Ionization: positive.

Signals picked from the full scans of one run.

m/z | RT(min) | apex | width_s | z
113.014 | 10.43 | 1.4e1 | 4 | -
707.349 | 10.43 | 7.6e0 | 4 | -
110.526 | 10.43 | 5.1e0 | 3 | -
830.234 | 10.43 | 4.1e0 | 3 | -
167.994 | 10.43 | 3.0e0 | 4 | -
261.221 | 10.44 | 2.7e1 | 4 | -
156.964 | 10.44 | 7.1e0 | 5 | -
149.953 | 10.44 | 3.0e0 | 4 | -
130.968 | 10.45 | 3.4e1 | 13 | -
111.521 | 10.45 | 2.4e1 | 29 | -
140.993 | 10.45 | 1.4e1 | 5 | -
124.970 | 10.45 | 4.1e0 | 6 | -
335.258 | 10.46 | 3.5e1 | 5 | -
515.334 | 10.46 | 1.7e1 | 9 | -
677.395 | 10.46 | 1.3e1 | 10 | -
165.986 | 10.46 | 8.5e0 | 6 | -
715.305 | 10.46 | 4.3e0 | 6 | -
125.976 | 10.47 | 5.1e0 | 4 | -
706.832 | 10.47 | 5.1e0 | 4 | -
124.080 | 10.47 | 3.0e0 | 5 | -
659.375 | 10.48 | 2.3e1 | 4 | -
368.143 | 10.48 | 1.9e1 | 6 | -
241.882 | 10.48 | 1.6e1 | 3 | -
358.165 | 10.48 | 9.1e0 | 4 | -
426.261 | 10.48 | 5.1e0 | 3 | -
695.414 | 10.49 | 3.4e1 | 5 | -
258.891 | 10.49 | 1.0e1 | 5 | -
114.966 | 10.49 | 1.0e1 | 4 | -
114.073 | 10.49 | 6.1e0 | 6 | -
102.132 | 10.49 | 5.1e0 | 3 | -
301.205 | 10.49 | 3.0e0 | 5 | -
731.773 | 10.49 | 2.0e0 | 3 | -
731.285 | 10.49 | 4.0e1 | 6 | -
497.311 | 10.49 | 2.9e1 | 11 | -
101.010 | 10.49 | 7.1e0 | 4 | -
110.019 | 10.50 | 3.1e1 | 11 | -
142.996 | 10.50 | 7.1e0 | 4 | -
282.911 | 10.50 | 6.1e0 | 3 | -
306.893 | 10.50 | 3.0e0 | 4 | -
128.952 | 10.51 | 3.6e1 | 6 | -
293.209 | 10.51 | 1.3e1 | 5 | -
468.312 | 10.51 | 5.1e0 | 8 | -
393.588 | 10.52 | 3.0e0 | 4 | -
158.006 | 10.53 | 1.4e1 | 4 | -
829.211 | 10.53 | 3.0e0 | 3 | -
143.961 | 10.54 | 2.5e1 | 5 | -
112.956 | 10.54 | 1.2e1 | 4 | -
179.995 | 10.54 | 3.0e0 | 4 | -
595.286 | 10.54 | 1.1e1 | 5 | -
169.980 | 10.55 | 1.4e1 | 10 | -
110.969 | 10.55 | 3.0e0 | 5 | -
458.293 | 10.56 | 3.0e0 | 5 | -
145.931 | 10.57 | 9.8e0 | 4 | -
114.078 | 10.57 | 5.1e0 | 4 | -
184.983 | 10.59 | 2.4e1 | 13 | -
115.963 | 10.59 | 1.8e1 | 5 | -
123.110 | 10.59 | 4.1e0 | 2 | -
127.966 | 10.59 | 4.1e0 | 6 | -
112.963 | 10.60 | 1.3e1 | 10 | -
701.349 | 10.60 | 1.0e1 | 5 | -
285.620 | 10.60 | 4.1e0 | 3 | -
153.014 | 10.60 | 2.0e0 | 3 | -
182.981 | 10.60 | 1.6e1 | 5 | -
146.980 | 10.60 | 6.1e0 | 4 | -
114.974 | 10.60 | 5.8e0 | 4 | -
286.130 | 10.60 | 5.1e0 | 4 | -
111.984 | 10.61 | 1.5e1 | 7 | -
102.012 | 10.61 | 5.1e0 | 4 | -
156.987 | 10.62 | 1.5e1 | 3 | -
695.412 | 10.62 | 1.2e1 | 4 | -
114.017 | 10.62 | 8.0e0 | 5 | -
144.985 | 10.62 | 5.1e0 | 4 | -
306.905 | 10.62 | 4.1e0 | 6 | -
158.007 | 10.63 | 1.5e1 | 8 | -
368.145 | 10.63 | 1.1e1 | 4 | -
452.220 | 10.63 | 6.4e0 | 3 | -
520.291 | 10.64 | 3.0e1 | 3 | -
204.966 | 10.64 | 5.1e0 | 5 | -
139.992 | 10.65 | 2.8e1 | 6 | -
477.286 | 10.65 | 2.3e1 | 4 | -
138.970 | 10.65 | 4.5e0 | 5 | -
540.298 | 10.65 | 4.1e0 | 6 | -
140.997 | 10.66 | 1.8e1 | 6 | -
112.521 | 10.66 | 1.5e1 | 9 | -
336.284 | 10.66 | 7.1e0 | 4 | -
700.355 | 10.67 | 1.1e1 | 4 | -
113.019 | 10.67 | 1.1e1 | 7 | -
701.333 | 10.67 | 6.1e0 | 6 | -
115.960 | 10.68 | 2.1e1 | 5 | -
199.986 | 10.68 | 7.4e0 | 5 | -
101.009 | 10.68 | 6.1e0 | 4 | -
163.992 | 10.68 | 5.1e0 | 4 | -
241.886 | 10.69 | 2.1e1 | 11 | -
258.889 | 10.69 | 1.0e1 | 6 | -
143.961 | 10.70 | 2.7e1 | 8 | -
165.988 | 10.70 | 9.1e0 | 4 | -
732.337 | 10.70 | 6.1e0 | 4 | -
112.517 | 10.71 | 1.5e1 | 11 | -
321.894 | 10.71 | 4.1e0 | 4 | -
115.966 | 10.71 | 2.5e1 | 11 | -
677.356 | 10.71 | 5.1e0 | 3 | -
102.012 | 10.71 | 4.1e0 | 4 | -
520.499 | 10.71 | 3.0e0 | 4 | -
111.522 | 10.72 | 2.2e1 | 9 | -
335.268 | 10.72 | 1.9e1 | 6 | -
156.980 | 10.72 | 1.4e1 | 4 | -
100.012 | 10.72 | 1.2e1 | 11 | -
117.952 | 10.72 | 8.1e0 | 5 | -
111.981 | 10.73 | 1.6e1 | 4 | -
100.132 | 10.73 | 2.0e0 | 5 | -
112.979 | 10.74 | 1.0e1 | 3 | -
497.298 | 10.74 | 5.1e0 | 3 | -
242.876 | 10.74 | 4.1e0 | 4 | -
306.893 | 10.74 | 4.1e0 | 5 | -
731.300 | 10.75 | 1.5e1 | 5 | -
695.384 | 10.75 | 1.1e1 | 4 | -
159.960 | 10.76 | 8.6e0 | 4 | -
125.976 | 10.76 | 6.1e0 | 4 | -
112.089 | 10.76 | 3.0e0 | 6 | -
678.353 | 10.76 | 2.0e0 | 3 | -
261.220 | 10.77 | 1.3e1 | 4 | -
145.959 | 10.77 | 1.2e1 | 4 | -
138.995 | 10.77 | 5.1e0 | 4 | -
275.201 | 10.78 | 7.1e0 | 4 | -
124.961 | 10.79 | 6.1e0 | 3 | -
143.958 | 10.80 | 2.2e1 | 6 | -
286.630 | 10.80 | 3.5e0 | 4 | -
694.404 | 10.81 | 3.3e1 | 8 | -
699.363 | 10.81 | 3.2e1 | 6 | -
143.962 | 10.81 | 2.0e1 | 5 | -
367.152 | 10.81 | 1.8e1 | 7 | -
159.969 | 10.81 | 1.3e1 | 11 | -
110.523 | 10.81 | 6.1e0 | 6 | -
469.124 | 10.81 | 3.0e0 | 5 | -
117.957 | 10.82 | 8.9e0 | 5 | -
149.948 | 10.82 | 5.1e0 | 5 | -
103.961 | 10.82 | 3.0e0 | 3 | -
112.112 | 10.82 | 2.0e0 | 4 | -
519.331 | 10.83 | 2.5e1 | 4 | -
154.989 | 10.83 | 2.1e1 | 5 | -
114.064 | 10.83 | 3.0e0 | 4 | -
270.892 | 10.84 | 4.1e0 | 3 | -
130.965 | 10.85 | 3.3e1 | 4 | -
102.129 | 10.86 | 4.1e0 | 2 | -
111.518 | 10.87 | 2.4e1 | 6 | -
346.238 | 10.87 | 2.4e1 | 2 | -
477.277 | 10.87 | 2.0e1 | 4 | -
113.014 | 10.87 | 1.5e1 | 6 | -
172.988 | 10.87 | 3.0e0 | 4 | -
112.957 | 10.88 | 1.7e1 | 3 | -
360.260 | 10.89 | 3.2e1 | 3 | -
140.955 | 10.89 | 5.1e0 | 3 | -
100.009 | 10.90 | 1.2e1 | 7 | -
114.017 | 10.90 | 5.1e0 | 4 | -
145.929 | 10.91 | 9.1e0 | 8 | -
165.987 | 10.91 | 8.1e0 | 3 | -
125.970 | 10.91 | 7.7e0 | 5 | -
101.011 | 10.91 | 7.1e0 | 8 | -
117.933 | 10.91 | 4.1e0 | 4 | -
519.324 | 10.92 | 3.0e1 | 4 | -
111.983 | 10.92 | 9.4e0 | 4 | -
391.293 | 10.92 | 5.1e0 | 2 | -
277.100 | 10.92 | 2.0e0 | 5 | -
145.958 | 10.93 | 1.1e1 | 7 | -
333.145 | 10.93 | 4.1e0 | 6 | -
461.201 | 10.93 | 4.1e0 | 6 | -
112.515 | 10.93 | 1.1e1 | 4 | -
110.524 | 10.93 | 6.1e0 | 4 | -
520.270 | 10.94 | 1.2e1 | 6 | -
101.011 | 10.94 | 7.1e0 | 8 | -
469.219 | 10.94 | 7.1e0 | 7 | -
505.258 | 10.96 | 1.7e1 | 3 | 1
102.125 | 10.96 | 3.0e0 | 6 | -
184.987 | 10.98 | 3.1e1 | 22 | -
145.000 | 10.98 | 5.1e0 | 5 | -
102.507 | 10.99 | 5.1e0 | 3 | -
155.962 | 10.99 | 4.1e0 | 4 | -
167.979 | 10.99 | 4.1e0 | 5 | -
110.018 | 11.00 | 3.9e1 | 26 | -
182.985 | 11.00 | 2.0e1 | 5 | -
138.989 | 11.00 | 6.4e0 | 6 | -
101.506 | 11.00 | 5.1e0 | 4 | -
278.221 | 11.02 | 1.9e1 | 5 | -
102.130 | 11.02 | 5.6e0 | 3 | -
204.981 | 11.02 | 3.0e0 | 5 | -
128.955 | 11.03 | 3.7e1 | 10 | -
113.012 | 11.03 | 1.6e1 | 8 | -
154.987 | 11.03 | 2.5e1 | 5 | -
101.069 | 11.03 | 9.1e0 | 4 | -
137.962 | 11.04 | 1.0e1 | 2 | -
158.009 | 11.05 | 1.3e1 | 8 | -
141.000 | 11.05 | 1.3e1 | 5 | -
286.908 | 11.05 | 5.1e0 | 4 | -
291.196 | 11.05 | 5.1e0 | 4 | -
125.986 | 11.05 | 5.1e0 | 4 | -
270.200 | 11.05 | 3.0e0 | 5 | -
124.963 | 11.05 | 3.0e0 | 4 | -
100.012 | 11.06 | 1.3e1 | 9 | -
110.519 | 11.06 | 9.8e0 | 3 | -
102.014 | 11.06 | 6.1e0 | 4 | -
165.980 | 11.06 | 5.1e0 | 3 | -
316.196 | 11.07 | 4.1e0 | 6 | -
115.967 | 11.08 | 2.9e1 | 9 | -
156.994 | 11.08 | 1.0e1 | 4 | -
407.169 | 11.08 | 2.0e0 | 3 | -
114.969 | 11.09 | 8.1e0 | 8 | -
366.384 | 11.09 | 7.0e0 | 4 | -
333.237 | 11.09 | 3.6e1 | 5 | -
111.521 | 11.09 | 2.7e1 | 26 | -
111.982 | 11.09 | 1.8e1 | 4 | -
113.017 | 11.09 | 1.5e1 | 11 | -
527.258 | 11.09 | 5.1e0 | 5 | -
346.239 | 11.10 | 1.7e1 | 5 | -
140.994 | 11.10 | 1.4e1 | 4 | -
637.202 | 11.10 | 1.2e1 | 4 | -
561.297 | 11.10 | 1.2e1 | 5 | -
128.951 | 11.12 | 3.1e1 | 6 | -
140.961 | 11.12 | 8.5e0 | 5 | -
261.220 | 11.12 | 5.1e0 | 4 | -
494.342 | 11.13 | 6.1e0 | 3 | -
337.293 | 11.14 | 7.1e0 | 5 | -
184.982 | 11.14 | 2.7e1 | 5 | -
334.155 | 11.14 | 4.1e0 | 4 | -
562.235 | 11.14 | 3.0e0 | 4 | -
145.955 | 11.15 | 1.0e1 | 4 | -
410.164 | 11.15 | 3.0e0 | 4 | -
102.506 | 11.15 | 3.0e0 | 4 | -
139.990 | 11.16 | 3.6e1 | 24 | -
101.505 | 11.16 | 7.1e0 | 9 | -
188.964 | 11.16 | 3.0e0 | 4 | -
154.989 | 11.17 | 1.5e1 | 5 | -
595.287 | 11.17 | 7.1e0 | 6 | -
130.965 | 11.18 | 1.9e1 | 4 | -
101.971 | 11.18 | 4.1e0 | 3 | -
301.873 | 11.18 | 3.0e0 | 4 | -
124.965 | 11.19 | 3.0e0 | 2 | -
112.961 | 11.20 | 1.3e1 | 6 | -
139.025 | 11.20 | 3.0e0 | 10 | -
523.281 | 11.21 | 1.8e1 | 4 | -
109.519 | 11.21 | 4.1e0 | 7 | -
117.927 | 11.21 | 3.2e0 | 6 | -
139.987 | 11.22 | 3.7e1 | 11 | -
112.516 | 11.22 | 2.1e1 | 13 | -
337.175 | 11.23 | 1.5e1 | 5 | -
101.012 | 11.24 | 6.1e0 | 5 | -
241.203 | 11.24 | 5.1e0 | 4 | -
127.970 | 11.24 | 2.0e0 | 4 | -
140.992 | 11.25 | 1.3e1 | 5 | -
102.127 | 11.25 | 6.1e0 | 3 | -
532.338 | 11.25 | 5.1e0 | 5 | -
125.977 | 11.25 | 5.1e0 | 5 | -
196.003 | 11.25 | 3.0e0 | 3 | -
184.991 | 11.25 | 3.1e1 | 4 | -
128.953 | 11.25 | 2.9e1 | 17 | -
581.283 | 11.25 | 6.1e0 | 4 | -
544.193 | 11.25 | 4.1e0 | 4 | -
102.089 | 11.25 | 2.0e0 | 5 | -
336.264 | 11.26 | 1.0e1 | 5 | -
110.019 | 11.27 | 3.8e1 | 15 | -
337.273 | 11.27 | 1.3e1 | 7 | -
633.213 | 11.27 | 1.3e1 | 6 | -
223.993 | 11.27 | 6.1e0 | 5 | -
267.161 | 11.27 | 2.0e0 | 4 | -
165.993 | 11.28 | 8.7e0 | 6 | -
421.073 | 11.28 | 3.0e0 | 2 | -
143.960 | 11.29 | 2.4e1 | 7 | -
527.242 | 11.29 | 1.3e1 | 3 | -
113.016 | 11.30 | 1.5e1 | 9 | -
632.171 | 11.30 | 1.0e1 | 5 | -
102.130 | 11.30 | 6.1e0 | 7 | -
102.030 | 11.30 | 6.1e0 | 5 | -
114.074 | 11.30 | 4.1e0 | 3 | -
229.145 | 11.30 | 3.9e0 | 3 | -
267.613 | 11.30 | 2.0e0 | 3 | -
469.242 | 11.31 | 2.6e1 | 8 | -
480.304 | 11.31 | 1.5e1 | 4 | -
169.974 | 11.31 | 8.4e0 | 3 | -
140.996 | 11.32 | 1.4e1 | 5 | -
334.256 | 11.32 | 1.0e1 | 3 | -
101.071 | 11.33 | 1.7e1 | 7 | -
337.280 | 11.33 | 1.0e1 | 5 | -
100.013 | 11.33 | 8.1e0 | 10 | -
101.506 | 11.33 | 8.1e0 | 7 | -
482.320 | 11.33 | 7.1e0 | 3 | -
165.983 | 11.34 | 7.1e0 | 3 | -
140.957 | 11.36 | 1.0e1 | 5 | -
171.988 | 11.36 | 5.1e0 | 3 | -
143.961 | 11.40 | 3.6e1 | 6 | -
635.193 | 11.40 | 2.5e1 | 11 | -
142.984 | 11.41 | 1.0e1 | 5 | -
126.967 | 11.41 | 5.1e0 | 5 | -
184.987 | 11.42 | 3.9e1 | 14 | -
113.019 | 11.42 | 1.5e1 | 3 | -
355.269 | 11.42 | 6.1e0 | 4 | -
243.881 | 11.42 | 8.1e0 | 4 | -
452.240 | 11.43 | 1.8e1 | 9 | -
102.505 | 11.43 | 5.1e0 | 6 | -
487.251 | 11.44 | 3.4e1 | 5 | -
112.516 | 11.44 | 1.6e1 | 5 | -
527.233 | 11.44 | 6.6e0 | 5 | -
337.271 | 11.45 | 2.9e1 | 4 | -
113.520 | 11.45 | 3.0e0 | 4 | -
580.291 | 11.46 | 2.7e1 | 8 | -
115.967 | 11.46 | 2.0e1 | 6 | -
261.225 | 11.47 | 2.1e1 | 5 | -
182.968 | 11.47 | 2.0e1 | 5 | -
452.252 | 11.47 | 2.0e1 | 3 | -
111.983 | 11.47 | 1.5e1 | 10 | -
115.963 | 11.47 | 2.4e1 | 6 | -
169.978 | 11.47 | 1.2e1 | 4 | -
171.993 | 11.47 | 1.1e1 | 6 | -
286.127 | 11.47 | 9.1e0 | 4 | -
109.020 | 11.49 | 5.1e0 | 5 | -
110.018 | 11.50 | 3.9e1 | 9 | -
112.519 | 11.50 | 1.6e1 | 5 | -
102.032 | 11.50 | 6.1e0 | 4 | -
355.278 | 11.51 | 7.1e0 | 4 | -
102.014 | 11.51 | 5.1e0 | 4 | -
263.237 | 11.51 | 3.0e0 | 4 | -
154.985 | 11.52 | 1.7e1 | 7 | -
138.975 | 11.52 | 9.1e0 | 5 | -
125.962 | 11.52 | 6.1e0 | 4 | -
651.202 | 11.53 | 6.1e0 | 3 | -
143.961 | 11.54 | 2.6e1 | 2 | -
597.302 | 11.54 | 2.2e1 | 3 | -
110.516 | 11.55 | 6.1e0 | 7 | -
139.986 | 11.56 | 3.3e1 | 7 | -
115.966 | 11.56 | 2.3e1 | 8 | -
407.197 | 11.56 | 3.0e0 | 3 | -
101.008 | 11.57 | 9.1e0 | 3 | -
144.984 | 11.57 | 7.1e0 | 4 | -
533.332 | 11.57 | 6.1e0 | 6 | -
113.100 | 11.57 | 4.1e0 | 4 | -
110.018 | 11.58 | 3.3e1 | 7 | -
130.971 | 11.58 | 1.8e1 | 4 | -
112.516 | 11.58 | 1.8e1 | 2 | -
101.077 | 11.58 | 1.1e1 | 2 | -
137.958 | 11.58 | 4.1e0 | 5 | -
240.107 | 11.58 | 3.0e0 | 3 | -
469.232 | 11.58 | 1.7e1 | 4 | -
186.960 | 11.59 | 3.6e1 | 5 | -
479.304 | 11.59 | 3.6e1 | 7 | -
184.985 | 11.60 | 2.9e1 | 4 | -
112.958 | 11.62 | 1.1e1 | 7 | -
101.507 | 11.62 | 8.1e0 | 4 | -
260.898 | 11.62 | 6.1e0 | 6 | -
505.268 | 11.62 | 6.1e0 | 3 | -
635.166 | 11.62 | 6.1e0 | 3 | -
114.016 | 11.62 | 5.1e0 | 5 | -
301.213 | 11.62 | 3.0e0 | 5 | -
282.109 | 11.62 | 2.0e0 | 3 | -
193.008 | 11.62 | 2.0e0 | 5 | -
143.962 | 11.63 | 3.0e1 | 6 | -
579.290 | 11.63 | 2.8e1 | 7 | -
114.012 | 11.63 | 6.1e0 | 7 | -
142.994 | 11.64 | 9.8e0 | 4 | -
100.960 | 11.64 | 6.1e0 | 4 | -
138.975 | 11.64 | 5.1e0 | 3 | -
114.971 | 11.64 | 7.1e0 | 5 | -
139.992 | 11.65 | 3.9e1 | 7 | -
140.996 | 11.65 | 2.1e1 | 13 | -
158.000 | 11.65 | 1.3e1 | 7 | -
167.981 | 11.65 | 4.1e0 | 5 | -
165.982 | 11.66 | 1.4e1 | 6 | -
130.964 | 11.67 | 2.6e1 | 5 | -
185.986 | 11.67 | 3.0e0 | 4 | -
110.520 | 11.68 | 5.1e0 | 5 | -
356.308 | 11.69 | 2.0e0 | 2 | -
184.990 | 11.70 | 3.3e1 | 4 | -
100.010 | 11.70 | 1.3e1 | 8 | -
508.263 | 11.70 | 5.1e0 | 6 | -
597.312 | 11.71 | 1.4e1 | 9 | -
313.922 | 11.71 | 6.1e0 | 6 | -
568.226 | 11.71 | 4.1e0 | 4 | -
579.281 | 11.72 | 2.7e1 | 3 | -
101.011 | 11.72 | 5.1e0 | 5 | -
560.380 | 11.72 | 4.1e0 | 4 | -
496.342 | 11.73 | 1.8e1 | 5 | -
366.375 | 11.73 | 9.1e0 | 5 | -
102.126 | 11.73 | 6.1e0 | 7 | -
111.520 | 11.74 | 2.9e1 | 35 | -
153.988 | 11.74 | 7.5e0 | 4 | -
633.200 | 11.74 | 6.1e0 | 6 | -
637.176 | 11.74 | 6.1e0 | 5 | -
113.016 | 11.75 | 2.5e1 | 13 | -
101.505 | 11.75 | 7.1e0 | 8 | -
124.956 | 11.75 | 6.1e0 | 5 | -
580.289 | 11.75 | 1.1e1 | 5 | -
537.288 | 11.76 | 1.7e1 | 4 | -
117.956 | 11.76 | 1.2e1 | 5 | -
139.020 | 11.76 | 4.1e0 | 6 | -
205.155 | 11.76 | 3.0e0 | 5 | -
108.964 | 11.77 | 5.1e0 | 5 | -
115.965 | 11.78 | 2.9e1 | 9 | -
111.522 | 11.78 | 2.5e1 | 5 | -
111.984 | 11.78 | 1.4e1 | 6 | -
165.988 | 11.79 | 1.2e1 | 4 | -
142.983 | 11.79 | 1.0e1 | 5 | -
111.794 | 11.79 | 3.0e0 | 6 | -
101.070 | 11.80 | 1.0e1 | 8 | -
